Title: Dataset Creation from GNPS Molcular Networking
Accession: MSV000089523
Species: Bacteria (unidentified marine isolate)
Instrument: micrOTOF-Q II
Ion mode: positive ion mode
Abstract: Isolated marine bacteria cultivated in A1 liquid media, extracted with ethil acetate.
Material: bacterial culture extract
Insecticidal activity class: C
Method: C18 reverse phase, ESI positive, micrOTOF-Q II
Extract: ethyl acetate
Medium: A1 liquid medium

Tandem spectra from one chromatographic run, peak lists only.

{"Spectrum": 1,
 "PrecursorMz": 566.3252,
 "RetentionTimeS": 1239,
 "productMz": [94.058, 104.067, 110.054, 114.052, 121.064, 255.197, 323.274, 339.264, 355.279, 412.165, 412.287, 413.269, 414.284, 415.285, 514.349, 530.361, 534.343, 546.378, 548.376, 563.334, 564.164, 564.357],
 "I": [13, 12, 17, 12, 20, 12, 12, 16, 24, 15, 15, 100, 76, 36, 18, 15, 40, 12, 25, 18, 15, 18]}

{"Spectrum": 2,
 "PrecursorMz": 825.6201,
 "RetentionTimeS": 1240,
 "productMz": [362.303, 406.293, 407.295, 424.303, 425.305, 426.308, 427.302],
 "I": [4, 3, 2, 100, 62, 14, 2]}

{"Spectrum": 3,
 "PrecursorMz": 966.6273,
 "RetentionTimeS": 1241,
 "productMz": [121.075, 342.170, 363.320, 384.292, 402.332, 413.259, 414.274, 415.259, 424.300, 425.303, 426.305, 493.298, 496.342, 549.372, 552.350, 556.344, 565.313, 566.312, 567.318, 568.285, 570.350, 615.400],
 "I": [3, 3, 4, 3, 5, 33, 29, 5, 34, 37, 11, 5, 4, 3, 5, 3, 64, 100, 25, 6, 9, 3]}

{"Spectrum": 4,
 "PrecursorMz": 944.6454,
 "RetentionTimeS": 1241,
 "productMz": [120.068, 259.223, 347.103, 355.270, 384.309, 384.440, 385.313, 386.310, 402.317, 402.438, 403.326, 404.336, 424.305, 448.274, 483.051, 513.289, 543.410, 544.327, 545.304, 546.290, 547.305, 560.350],
 "I": [24, 11, 11, 35, 67, 14, 49, 22, 100, 13, 87, 34, 32, 13, 14, 15, 11, 36, 44, 26, 15, 21]}

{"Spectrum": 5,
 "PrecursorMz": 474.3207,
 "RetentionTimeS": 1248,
 "productMz": [95.081, 102.048, 107.088, 119.081, 130.034, 130.082, 301.042, 315.197, 324.256, 325.254, 338.259, 340.263, 352.230, 354.258, 355.273, 357.089, 415.290, 420.310, 438.369, 439.291, 455.371, 472.309],
 "I": [40, 38, 35, 28, 31, 31, 29, 29, 51, 45, 29, 38, 32, 43, 31, 27, 29, 28, 39, 41, 45, 100]}

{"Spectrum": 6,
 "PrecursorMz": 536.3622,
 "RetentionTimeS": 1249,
 "productMz": [91.052, 95.082, 102.051, 107.050, 110.057, 120.066, 336.273, 364.285, 365.274, 369.250, 380.267, 382.294, 383.294, 384.298, 400.299, 414.282, 446.289, 500.394, 518.371],
 "I": [3, 4, 10, 3, 3, 21, 3, 17, 4, 3, 3, 100, 22, 8, 9, 2, 3, 5, 2]}

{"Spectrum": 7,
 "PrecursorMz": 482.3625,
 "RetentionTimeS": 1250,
 "productMz": [97.088, 99.078, 104.101, 117.083, 119.083, 277.212, 309.225, 310.247, 324.083, 330.211, 354.264, 355.273, 356.287, 382.238, 394.240, 395.271, 417.147, 420.291, 447.327, 465.326, 480.320, 480.481],
 "I": [32, 61, 37, 51, 31, 47, 100, 54, 31, 35, 62, 47, 40, 33, 38, 36, 33, 31, 43, 44, 58, 37]}

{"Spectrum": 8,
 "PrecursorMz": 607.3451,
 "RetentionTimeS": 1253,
 "productMz": [107.084, 339.260, 395.258, 396.258, 413.281, 415.296, 450.300, 452.277, 453.287, 454.291, 455.326, 470.284, 471.288, 472.294, 572.400, 605.390, 607.342],
 "I": [2, 1, 8, 3, 2, 2, 1, 7, 2, 1, 1, 42, 13, 2, 3, 2, 100]}

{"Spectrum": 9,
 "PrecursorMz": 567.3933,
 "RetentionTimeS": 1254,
 "productMz": [105.069, 107.085, 119.084, 319.240, 337.249, 338.256, 412.283, 413.286, 414.291, 430.295, 431.295, 448.306, 449.302, 514.352, 515.352, 516.349, 532.362, 533.376, 550.372, 551.375],
 "I": [3, 2, 2, 4, 17, 5, 100, 27, 6, 18, 6, 10, 2, 25, 7, 2, 11, 2, 5, 2]}

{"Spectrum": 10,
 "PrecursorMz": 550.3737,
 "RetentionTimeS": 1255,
 "productMz": [105.062, 119.080, 319.238, 320.243, 337.252, 338.248, 382.283, 412.283, 413.283, 414.293, 430.290, 431.297, 448.294, 514.359],
 "I": [3, 3, 6, 3, 32, 5, 2, 100, 32, 8, 8, 2, 4, 4]}

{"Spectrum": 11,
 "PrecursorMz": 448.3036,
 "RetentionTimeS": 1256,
 "productMz": [95.084, 102.049, 105.066, 110.059, 121.068, 136.060, 265.217, 283.221, 284.307, 310.233, 312.219, 313.226, 337.243, 338.252, 370.115, 380.076, 397.319, 402.257, 410.312, 412.269, 414.289, 446.334],
 "I": [20, 29, 32, 25, 25, 20, 22, 32, 22, 31, 100, 20, 36, 21, 21, 20, 88, 48, 22, 50, 56, 65]}

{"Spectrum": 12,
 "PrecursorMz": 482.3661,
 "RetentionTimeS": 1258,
 "productMz": [99.079, 108.081, 111.036, 115.068, 122.024, 157.126, 277.212, 291.225, 303.229, 308.147, 309.227, 323.220, 348.260, 376.260, 380.245, 394.269, 409.313, 410.297, 427.311, 429.319, 465.326, 480.320],
 "I": [24, 15, 15, 19, 37, 17, 19, 21, 19, 60, 37, 24, 17, 15, 23, 19, 100, 26, 21, 19, 36, 33]}

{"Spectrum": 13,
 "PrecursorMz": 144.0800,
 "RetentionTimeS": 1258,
 "productMz": [94.990, 112.020, 113.029],
 "I": [28, 54, 100]}

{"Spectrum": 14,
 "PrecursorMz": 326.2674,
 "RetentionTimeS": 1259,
 "productMz": [97.009, 98.099, 109.109, 111.023, 117.068, 118.048, 121.069, 130.060, 131.081, 132.046, 133.149, 146.081, 152.057, 234.076, 271.223, 275.087, 279.273, 280.176, 284.139, 289.096, 291.254, 308.250],
 "I": [29, 23, 100, 40, 32, 50, 32, 52, 43, 29, 33, 31, 32, 39, 49, 26, 26, 30, 25, 26, 26, 77]}

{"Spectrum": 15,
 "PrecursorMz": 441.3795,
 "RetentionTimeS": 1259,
 "productMz": [105.040, 112.084, 130.061, 163.057, 222.060, 266.146, 280.154, 281.226, 284.300, 305.117, 308.143, 334.117, 337.230, 352.307, 369.312, 383.353, 387.318, 404.280, 424.333, 439.178, 439.329, 441.375],
 "I": [3, 3, 3, 3, 3, 3, 3, 3, 3, 3, 6, 3, 3, 4, 19, 3, 3, 4, 4, 3, 5, 100]}

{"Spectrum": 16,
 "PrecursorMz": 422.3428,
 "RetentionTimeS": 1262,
 "productMz": [107.085, 110.071, 111.051, 115.050, 119.114, 291.141, 299.039, 305.043, 311.213, 317.262, 325.125, 325.271, 357.296, 360.290, 362.291, 376.342, 378.323, 404.307, 405.270, 406.276, 406.485, 420.151],
 "I": [22, 100, 20, 25, 19, 20, 18, 21, 18, 18, 25, 20, 19, 19, 38, 18, 21, 19, 20, 29, 18, 24]}

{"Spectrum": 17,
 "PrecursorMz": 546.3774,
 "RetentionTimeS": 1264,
 "productMz": [103.050, 105.077, 107.074, 121.062, 122.068, 126.098, 272.126, 277.208, 355.267, 356.264, 378.260, 457.311, 475.322, 476.322, 477.326, 493.329, 494.334, 495.327, 511.329, 527.477, 528.356, 544.315],
 "I": [11, 3, 3, 57, 4, 3, 4, 4, 9, 3, 3, 3, 90, 28, 8, 100, 37, 9, 5, 3, 4, 11]}

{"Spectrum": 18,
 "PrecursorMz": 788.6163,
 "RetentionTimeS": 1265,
 "productMz": [289.240, 296.108, 310.154, 327.191, 328.273, 353.242, 380.315, 396.283, 409.273, 418.246, 427.371, 434.285, 441.267, 443.281, 446.286, 464.300, 542.303, 562.296, 629.360, 658.536, 771.392, 788.618],
 "I": [2, 3, 3, 3, 3, 3, 4, 2, 2, 2, 2, 2, 2, 2, 3, 3, 2, 2, 3, 2, 3, 100]}

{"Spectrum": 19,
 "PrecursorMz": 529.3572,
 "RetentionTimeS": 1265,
 "productMz": [102.050, 103.050, 107.080, 120.064, 121.062, 291.174, 319.243, 329.187, 337.240, 350.256, 353.101, 354.245, 356.285, 364.279, 446.292, 475.314, 476.314, 484.255, 493.327, 494.339, 513.328, 527.349],
 "I": [11, 10, 19, 11, 100, 12, 9, 14, 10, 12, 10, 17, 22, 9, 9, 82, 23, 10, 13, 10, 9, 79]}

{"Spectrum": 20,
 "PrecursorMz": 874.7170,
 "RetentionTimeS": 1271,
 "productMz": [107.078, 282.185, 321.249, 357.213, 365.186, 367.307, 368.303, 385.329, 386.317, 403.307, 404.320, 422.345, 438.358, 439.340, 443.304, 490.316, 575.656, 650.322, 719.627, 731.293, 858.696, 860.716],
 "I": [23, 29, 31, 24, 25, 53, 43, 25, 100, 24, 32, 45, 43, 34, 41, 22, 23, 22, 22, 26, 29, 25]}

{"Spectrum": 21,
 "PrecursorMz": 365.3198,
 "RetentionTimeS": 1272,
 "productMz": [95.078, 98.081, 103.052, 109.090, 111.038, 112.032, 116.045, 119.082, 121.057, 131.071, 137.116, 145.118, 277.208, 283.057, 297.212, 302.995, 307.199, 325.175, 329.197, 348.142, 349.303, 363.247],
 "I": [88, 59, 46, 75, 57, 43, 63, 99, 41, 46, 43, 51, 66, 46, 40, 44, 52, 51, 48, 95, 100, 80]}

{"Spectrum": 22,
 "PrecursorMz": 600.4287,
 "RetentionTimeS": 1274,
 "productMz": [95.079, 101.059, 105.063, 133.100, 297.257, 299.265, 339.265, 355.235, 383.335, 412.292, 414.295, 415.309, 428.311, 432.313, 433.323, 548.350, 565.364, 566.353, 567.352, 584.367, 585.370, 598.325],
 "I": [3, 24, 3, 3, 3, 5, 5, 4, 4, 7, 100, 18, 7, 9, 3, 3, 4, 13, 15, 7, 5, 3]}

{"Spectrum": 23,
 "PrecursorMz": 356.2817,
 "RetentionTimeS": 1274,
 "productMz": [91.043, 95.076, 98.089, 105.066, 111.063, 111.123, 126.034, 129.095, 248.037, 262.148, 263.241, 263.318, 264.229, 299.132, 305.249, 310.287, 312.273, 321.235, 321.339, 328.396, 340.279, 353.213],
 "I": [71, 97, 71, 62, 63, 65, 65, 81, 73, 84, 65, 68, 65, 62, 95, 92, 67, 75, 70, 86, 94, 100]}

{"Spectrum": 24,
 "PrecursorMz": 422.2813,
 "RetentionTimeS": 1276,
 "productMz": [107.043, 110.079, 135.044, 286.035, 303.078, 305.046, 310.026, 328.065, 339.307, 352.233, 358.827, 360.284, 366.225, 368.292, 378.263, 385.309, 388.205, 404.264, 406.287, 407.332, 420.274, 422.285],
 "I": [6, 7, 7, 5, 5, 10, 6, 10, 5, 6, 6, 14, 5, 8, 33, 6, 8, 5, 6, 6, 13, 100]}

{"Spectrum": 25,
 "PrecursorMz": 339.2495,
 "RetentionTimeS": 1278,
 "productMz": [99.042, 122.132, 126.097, 143.163, 251.108, 257.912, 267.201, 279.077, 299.068, 299.788, 300.716, 302.670, 305.239, 311.121, 320.085, 323.329, 323.658, 336.952, 337.242, 339.248],
 "I": [3, 3, 8, 4, 2, 1, 4, 7, 4, 2, 2, 2, 7, 6, 9, 3, 4, 2, 20, 100]}

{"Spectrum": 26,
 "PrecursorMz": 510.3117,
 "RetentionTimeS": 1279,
 "productMz": [97.034, 114.094, 115.091, 273.115, 286.104, 291.225, 299.259, 300.255, 327.231, 338.272, 339.291, 340.288, 354.290, 357.252, 406.247, 439.316, 440.355, 452.322, 492.301, 493.312, 496.291, 508.322],
 "I": [5, 52, 6, 5, 8, 6, 100, 12, 5, 5, 12, 6, 5, 5, 7, 8, 7, 6, 12, 6, 5, 32]}

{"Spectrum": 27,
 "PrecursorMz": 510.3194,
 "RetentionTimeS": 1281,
 "productMz": [105.068, 114.089, 115.101, 135.115, 276.170, 286.103, 293.220, 299.260, 300.255, 338.144, 339.262, 357.271, 368.267, 414.310, 425.210, 439.325, 457.331, 490.332, 492.296, 495.299, 508.325, 510.323],
 "I": [4, 100, 8, 4, 5, 10, 8, 85, 12, 5, 4, 15, 5, 4, 7, 9, 9, 8, 8, 5, 29, 77]}

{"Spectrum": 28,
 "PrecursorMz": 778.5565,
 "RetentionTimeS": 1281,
 "productMz": [131.077, 316.120, 326.194, 336.038, 374.271, 379.263, 384.307, 395.166, 408.368, 411.223, 424.300, 425.295, 458.260, 469.335, 497.266, 510.212, 520.231, 649.174, 761.521, 762.513, 763.497, 778.552],
 "I": [18, 25, 18, 19, 19, 36, 31, 18, 18, 19, 55, 33, 20, 22, 19, 20, 21, 19, 28, 18, 20, 100]}

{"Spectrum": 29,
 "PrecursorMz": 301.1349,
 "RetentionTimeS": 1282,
 "productMz": [54.052, 91.051, 97.095, 102.046, 103.044, 105.060, 108.082, 115.053, 117.072, 128.066, 129.065, 130.071, 154.077, 256.068, 257.098, 265.100, 273.135, 282.259, 285.074, 299.166, 299.350, 301.131],
 "I": [1, 12, 1, 2, 2, 2, 2, 2, 2, 2, 5, 2, 2, 2, 2, 2, 2, 2, 2, 2, 2, 100]}

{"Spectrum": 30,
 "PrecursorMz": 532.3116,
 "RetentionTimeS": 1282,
 "productMz": [95.080, 105.067, 110.095, 300.097, 333.125, 337.250, 341.206, 379.279, 380.245, 382.289, 396.276, 401.211, 404.076, 419.208, 420.222, 423.159, 428.250, 446.286, 529.308, 529.435, 530.330, 532.305],
 "I": [33, 28, 15, 15, 22, 15, 21, 22, 16, 78, 43, 17, 14, 98, 15, 17, 16, 14, 18, 28, 33, 100]}

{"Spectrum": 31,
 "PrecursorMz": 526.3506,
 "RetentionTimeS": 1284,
 "productMz": [95.073, 105.065, 106.057, 107.078, 128.047, 309.223, 317.217, 319.240, 337.248, 338.256, 339.247, 354.282, 355.266, 356.277, 368.261, 372.281, 373.284, 392.272, 426.203, 523.312, 524.335, 526.344],
 "I": [4, 6, 4, 6, 4, 5, 4, 7, 23, 14, 5, 100, 17, 10, 4, 8, 4, 4, 4, 15, 34, 13]}

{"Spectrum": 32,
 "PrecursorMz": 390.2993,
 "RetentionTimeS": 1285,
 "productMz": [91.051, 99.078, 105.069, 111.046, 118.980, 121.052, 133.097, 271.181, 283.171, 289.270, 298.201, 331.173, 337.230, 339.233, 341.296, 346.183, 353.164, 354.187, 355.133, 356.055, 371.222, 372.255],
 "I": [25, 100, 24, 33, 16, 15, 15, 18, 20, 18, 18, 29, 19, 17, 15, 21, 61, 27, 15, 17, 14, 16]}

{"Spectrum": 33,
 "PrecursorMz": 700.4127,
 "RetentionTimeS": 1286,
 "productMz": [109.033, 127.039, 269.215, 297.215, 299.257, 300.262, 317.268, 318.276, 331.140, 349.129, 353.131, 362.135, 367.152, 408.240, 429.281, 439.315, 465.351, 485.308, 503.335, 504.310, 522.344, 698.523],
 "I": [14, 14, 6, 11, 24, 7, 100, 19, 8, 11, 6, 7, 8, 7, 9, 8, 7, 10, 9, 7, 7, 6]}

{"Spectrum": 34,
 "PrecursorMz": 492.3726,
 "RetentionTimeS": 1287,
 "productMz": [105.071, 107.042, 109.101, 120.079, 131.084, 295.225, 319.233, 321.236, 337.253, 338.246, 340.255, 354.274, 355.266, 356.273, 372.289, 423.316, 441.333, 456.352, 472.240, 472.345, 489.335, 490.266],
 "I": [13, 17, 24, 14, 14, 14, 31, 13, 65, 23, 17, 100, 26, 16, 18, 20, 16, 16, 10, 10, 14, 21]}

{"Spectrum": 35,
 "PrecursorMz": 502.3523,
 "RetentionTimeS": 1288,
 "productMz": [91.049, 102.051, 120.064, 295.221, 307.241, 312.089, 319.211, 328.273, 354.262, 364.272, 366.295, 368.257, 380.273, 382.294, 383.294, 384.302, 400.310, 408.764, 438.275, 483.368, 488.301, 500.306],
 "I": [18, 26, 30, 18, 6, 7, 7, 6, 11, 15, 10, 8, 6, 100, 15, 45, 10, 6, 7, 7, 9, 16]}

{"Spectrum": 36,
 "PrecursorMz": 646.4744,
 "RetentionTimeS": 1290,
 "productMz": [106.061, 133.086, 320.218, 335.220, 355.275, 397.242, 397.387, 411.328, 415.256, 429.320, 503.298, 504.296, 508.113, 561.288, 613.431, 628.366, 629.440, 629.650, 630.451, 631.446, 644.361, 646.475],
 "I": [7, 11, 7, 8, 7, 8, 8, 9, 7, 10, 11, 9, 9, 10, 7, 8, 95, 11, 28, 10, 16, 100]}

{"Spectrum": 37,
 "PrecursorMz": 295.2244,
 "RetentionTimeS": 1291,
 "productMz": [91.050, 104.043, 105.067, 130.073, 131.111, 131.990, 136.113, 137.065, 146.055, 274.800, 275.166, 277.147, 279.190, 292.687, 293.185],
 "I": [100, 17, 18, 26, 13, 8, 20, 24, 27, 10, 20, 17, 19, 7, 15]}

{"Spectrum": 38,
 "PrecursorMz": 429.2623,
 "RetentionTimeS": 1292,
 "productMz": [91.064, 99.085, 117.062, 164.897, 273.210, 285.165, 287.198, 293.208, 294.206, 295.222, 317.198, 319.061, 338.142, 344.138, 347.110, 354.984, 383.084, 409.300, 410.237, 415.317, 427.306, 429.261],
 "I": [3, 2, 2, 2, 2, 2, 2, 22, 6, 11, 6, 2, 2, 2, 3, 2, 2, 2, 2, 2, 3, 100]}

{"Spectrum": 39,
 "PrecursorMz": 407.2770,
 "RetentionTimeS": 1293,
 "productMz": [81.065, 91.050, 95.068, 103.050, 108.052, 123.080, 125.074, 135.121, 181.192, 254.149, 258.150, 270.198, 294.080, 305.147, 319.259, 346.920, 378.240, 381.220, 387.163, 389.316, 390.304, 392.267],
 "I": [64, 76, 64, 94, 56, 57, 71, 70, 70, 86, 57, 64, 100, 60, 61, 59, 61, 81, 60, 63, 73, 61]}

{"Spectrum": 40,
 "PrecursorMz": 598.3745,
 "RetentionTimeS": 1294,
 "productMz": [101.057, 106.054, 107.083, 111.044, 321.259, 339.268, 380.332, 426.301, 427.304, 428.299, 444.310, 445.305, 511.321, 562.357, 563.348, 564.368, 578.349, 580.382, 581.383, 582.390, 596.287, 596.497],
 "I": [7, 6, 7, 10, 9, 24, 8, 54, 24, 8, 35, 11, 9, 100, 32, 8, 7, 10, 10, 11, 7, 23]}

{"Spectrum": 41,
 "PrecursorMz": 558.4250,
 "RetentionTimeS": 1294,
 "productMz": [113.062, 117.089, 130.038, 311.201, 321.267, 327.198, 355.333, 371.227, 395.369, 410.274, 413.369, 414.384, 415.255, 420.281, 422.295, 497.145, 498.364, 540.306, 541.393, 542.392, 543.393, 556.320],
 "I": [7, 11, 7, 7, 9, 8, 7, 24, 14, 7, 36, 8, 27, 12, 10, 9, 9, 8, 100, 41, 12, 75]}

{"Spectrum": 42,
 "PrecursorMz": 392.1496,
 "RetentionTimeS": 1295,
 "productMz": [97.059, 105.030, 109.085, 148.115, 149.031, 258.156, 263.257, 275.148, 278.147, 281.184, 290.119, 295.237, 299.143, 322.087, 341.203, 342.328, 348.095, 355.265, 357.245, 373.376, 375.192, 390.327],
 "I": [5, 100, 6, 6, 5, 7, 4, 5, 5, 4, 7, 9, 8, 6, 5, 5, 5, 6, 4, 4, 5, 17]}

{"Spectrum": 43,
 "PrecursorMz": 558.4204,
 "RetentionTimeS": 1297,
 "productMz": [95.080, 110.060, 124.035, 309.190, 340.038, 382.276, 413.375, 414.381, 415.251, 421.328, 422.282, 422.710, 423.318, 425.306, 435.329, 453.325, 539.399, 541.391, 542.384, 542.501, 555.302, 556.324],
 "I": [13, 13, 12, 18, 12, 28, 12, 12, 32, 23, 38, 13, 27, 15, 12, 13, 13, 100, 34, 12, 12, 79]}

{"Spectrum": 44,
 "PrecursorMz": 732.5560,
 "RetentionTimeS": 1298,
 "productMz": [101.093, 102.051, 117.095, 273.103, 291.215, 300.253, 301.260, 349.258, 358.361, 407.302, 408.289, 421.334, 424.304, 425.309, 440.465, 446.278, 458.305, 465.328, 518.265, 715.521, 716.306, 716.517],
 "I": [19, 20, 51, 61, 74, 32, 19, 47, 28, 100, 27, 31, 43, 27, 22, 28, 21, 39, 22, 88, 22, 60]}

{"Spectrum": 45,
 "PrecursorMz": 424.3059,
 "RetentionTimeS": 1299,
 "productMz": [142.068, 266.137, 290.102, 291.076, 312.135, 321.104, 335.106, 337.180, 361.287, 362.295, 363.296, 370.273, 378.321, 381.116, 389.337, 390.238, 404.270, 406.291, 408.248, 409.129, 422.286, 424.303],
 "I": [2, 9, 2, 5, 8, 2, 2, 2, 2, 8, 2, 2, 2, 3, 4, 2, 3, 6, 2, 2, 30, 100]}

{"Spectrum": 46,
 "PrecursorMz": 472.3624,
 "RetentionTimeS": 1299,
 "productMz": [103.052, 107.083, 111.043, 131.082, 133.085, 279.246, 281.152, 283.184, 327.205, 335.239, 341.126, 352.229, 354.251, 362.239, 376.272, 421.332, 437.241, 453.331, 454.346, 455.349, 470.295, 472.362],
 "I": [1, 1, 1, 1, 1, 1, 1, 1, 4, 1, 1, 1, 1, 1, 1, 1, 1, 2, 16, 5, 2, 100]}

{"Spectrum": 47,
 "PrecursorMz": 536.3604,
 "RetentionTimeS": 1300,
 "productMz": [102.051, 109.103, 120.065, 263.236, 279.226, 336.287, 355.268, 364.289, 380.277, 381.273, 382.294, 383.299, 384.300, 398.284, 399.303, 400.300, 518.336],
 "I": [12, 2, 15, 5, 3, 4, 2, 10, 7, 3, 100, 24, 5, 3, 2, 3, 3]}

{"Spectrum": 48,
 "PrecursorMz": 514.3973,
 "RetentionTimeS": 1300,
 "productMz": [102.050, 104.109, 133.090, 283.173, 327.181, 341.306, 355.270, 356.308, 360.242, 364.273, 368.299, 371.235, 378.268, 379.261, 382.316, 384.293, 459.314, 479.326, 496.340, 497.362, 498.365, 512.252],
 "I": [15, 16, 15, 15, 15, 16, 22, 16, 12, 13, 11, 22, 19, 17, 11, 18, 13, 11, 14, 100, 35, 21]}

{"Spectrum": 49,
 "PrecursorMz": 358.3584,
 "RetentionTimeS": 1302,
 "productMz": [95.081, 111.108, 275.150, 298.247, 322.313, 323.300, 324.303, 325.328, 339.335, 340.079, 340.322, 341.320, 342.318, 356.371],
 "I": [5, 2, 2, 2, 29, 21, 4, 8, 3, 3, 100, 38, 5, 6]}

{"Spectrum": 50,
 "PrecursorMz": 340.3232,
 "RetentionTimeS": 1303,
 "productMz": [95.080, 97.019, 107.080, 110.100, 111.075, 125.068, 133.119, 156.082, 296.287, 301.010, 301.132, 304.230, 305.140, 306.283, 307.089, 318.050, 321.285, 322.279, 323.258, 324.292, 325.302, 340.318],
 "I": [7, 9, 21, 9, 7, 8, 8, 11, 10, 7, 8, 6, 8, 10, 9, 7, 6, 8, 12, 100, 10, 9]}

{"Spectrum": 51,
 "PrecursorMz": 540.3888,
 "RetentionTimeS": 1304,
 "productMz": [105.064, 119.086, 131.092, 197.944, 255.203, 292.054, 319.251, 337.254, 355.263, 356.279, 357.254, 373.266, 374.266, 374.383, 384.289, 385.302, 404.307, 440.298, 479.307, 480.308, 538.309, 538.530],
 "I": [4, 8, 3, 3, 3, 4, 4, 5, 100, 17, 4, 24, 7, 2, 5, 3, 3, 3, 3, 4, 6, 2]}

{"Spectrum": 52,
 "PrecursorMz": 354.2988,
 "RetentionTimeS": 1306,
 "productMz": [95.085, 99.078, 103.056, 111.043, 121.094, 123.070, 158.086, 254.170, 257.075, 263.261, 266.076, 294.265, 315.117, 324.322, 324.669, 325.079, 325.336, 334.207, 335.270, 336.307, 338.327, 339.327],
 "I": [6, 3, 6, 2, 4, 2, 3, 3, 4, 3, 3, 3, 3, 100, 3, 4, 12, 3, 5, 3, 12, 4]}

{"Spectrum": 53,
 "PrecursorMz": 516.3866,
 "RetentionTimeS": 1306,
 "productMz": [104.107, 105.066, 132.103, 164.997, 263.171, 277.209, 278.234, 279.247, 288.076, 342.281, 353.255, 380.293, 398.299, 400.305, 416.238, 417.000, 424.258, 454.165, 465.335, 465.413, 514.322, 516.388],
 "I": [13, 2, 2, 1, 1, 1, 1, 3, 2, 2, 1, 2, 1, 2, 2, 2, 1, 1, 1, 1, 2, 100]}

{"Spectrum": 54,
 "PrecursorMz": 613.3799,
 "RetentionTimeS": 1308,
 "productMz": [289.145, 297.249, 298.267, 325.246, 326.245, 337.242, 340.149, 342.145, 386.155, 426.311, 427.320, 444.308, 462.322, 497.192, 550.344, 551.354, 562.399, 568.359, 577.364, 579.352, 596.345, 613.377],
 "I": [10, 15, 10, 100, 31, 23, 32, 12, 9, 31, 10, 14, 23, 20, 84, 29, 13, 11, 9, 9, 23, 30]}

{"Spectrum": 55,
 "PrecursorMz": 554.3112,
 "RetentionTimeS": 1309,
 "productMz": [262.055, 266.018, 273.215, 281.204, 295.214, 311.157, 355.262, 362.266, 382.296, 383.293, 384.293, 400.259, 418.262, 420.275, 422.320, 492.301, 502.349, 520.356, 521.385, 536.295, 552.333, 554.313],
 "I": [3, 3, 4, 4, 5, 4, 5, 4, 45, 21, 3, 4, 34, 5, 4, 5, 6, 5, 3, 4, 8, 100]}

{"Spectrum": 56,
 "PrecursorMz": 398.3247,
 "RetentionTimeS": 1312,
 "productMz": [92.054, 108.074, 117.063, 120.061, 129.051, 130.060, 215.787, 260.143, 261.211, 264.064, 293.279, 296.309, 297.293, 305.103, 329.214, 335.123, 338.332, 368.283, 380.301, 382.301, 383.336, 396.349],
 "I": [74, 31, 44, 100, 29, 32, 34, 34, 52, 42, 30, 64, 44, 31, 33, 31, 44, 36, 38, 47, 40, 58]}

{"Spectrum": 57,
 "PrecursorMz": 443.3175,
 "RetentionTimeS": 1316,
 "productMz": [106.071, 115.050, 116.055, 145.104, 163.115, 271.108, 295.222, 308.044, 309.060, 310.257, 321.255, 338.272, 340.252, 342.264, 353.254, 368.366, 371.302, 400.247, 402.209, 425.340, 427.280, 428.326],
 "I": [49, 79, 51, 55, 65, 48, 60, 52, 73, 100, 56, 76, 61, 56, 99, 59, 54, 51, 54, 60, 52, 60]}

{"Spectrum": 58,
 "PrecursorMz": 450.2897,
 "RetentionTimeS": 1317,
 "productMz": [95.082, 101.032, 105.064, 106.053, 107.053, 109.109, 121.104, 137.053, 277.213, 283.229, 296.220, 297.227, 299.211, 314.235, 316.223, 317.205, 353.258, 380.132, 397.297, 414.292, 415.311, 448.178],
 "I": [14, 6, 12, 53, 7, 5, 5, 7, 6, 18, 26, 6, 7, 100, 10, 6, 8, 6, 6, 16, 9, 16]}

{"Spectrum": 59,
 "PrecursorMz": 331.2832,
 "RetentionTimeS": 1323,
 "productMz": [91.051, 93.063, 95.084, 96.067, 98.989, 105.072, 107.052, 107.083, 233.218, 261.205, 279.235, 280.236, 291.246, 293.163, 295.230, 297.270, 302.069, 308.990, 311.238, 315.073, 329.088, 329.216],
 "I": [41, 14, 29, 9, 10, 13, 16, 15, 16, 9, 100, 23, 14, 19, 19, 15, 15, 14, 32, 10, 11, 27]}

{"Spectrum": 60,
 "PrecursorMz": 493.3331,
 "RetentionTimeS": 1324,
 "productMz": [91.051, 95.076, 108.037, 110.059, 111.045, 111.109, 121.102, 130.046, 131.097, 297.186, 323.214, 324.231, 325.233, 355.265, 358.213, 359.220, 371.275, 421.298, 439.318, 463.279, 491.333, 493.335],
 "I": [92, 35, 37, 56, 38, 38, 47, 36, 35, 40, 65, 36, 40, 35, 48, 80, 62, 47, 44, 37, 100, 53]}

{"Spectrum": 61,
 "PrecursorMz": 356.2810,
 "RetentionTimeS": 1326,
 "productMz": [95.081, 102.043, 107.100, 109.094, 120.058, 122.115, 137.098, 141.073, 263.232, 266.071, 270.026, 281.209, 300.258, 303.242, 305.226, 323.273, 324.318, 338.309, 339.138, 339.338, 340.311, 354.208],
 "I": [77, 36, 32, 32, 38, 43, 35, 38, 48, 47, 31, 50, 40, 38, 37, 36, 57, 100, 36, 41, 76, 47]}

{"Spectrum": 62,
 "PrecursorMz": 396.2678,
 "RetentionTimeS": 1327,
 "productMz": [105.074, 110.061, 117.074, 124.069, 130.052, 141.087, 279.242, 282.119, 294.061, 299.222, 301.229, 309.253, 311.008, 319.170, 357.206, 361.119, 363.195, 378.268, 380.298, 383.340, 394.027, 394.314],
 "I": [61, 31, 35, 64, 55, 41, 36, 43, 30, 37, 35, 36, 28, 39, 34, 30, 50, 77, 51, 28, 28, 100]}

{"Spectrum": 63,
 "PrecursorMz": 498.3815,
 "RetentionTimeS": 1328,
 "productMz": [105.097, 120.064, 121.065, 121.126, 281.191, 324.169, 333.238, 343.315, 357.180, 367.214, 378.286, 380.308, 386.108, 393.299, 437.223, 439.208, 459.158, 480.350, 481.386, 482.343, 496.315, 498.375],
 "I": [4, 8, 4, 5, 4, 4, 7, 4, 5, 5, 5, 5, 4, 5, 5, 5, 5, 13, 7, 8, 9, 100]}
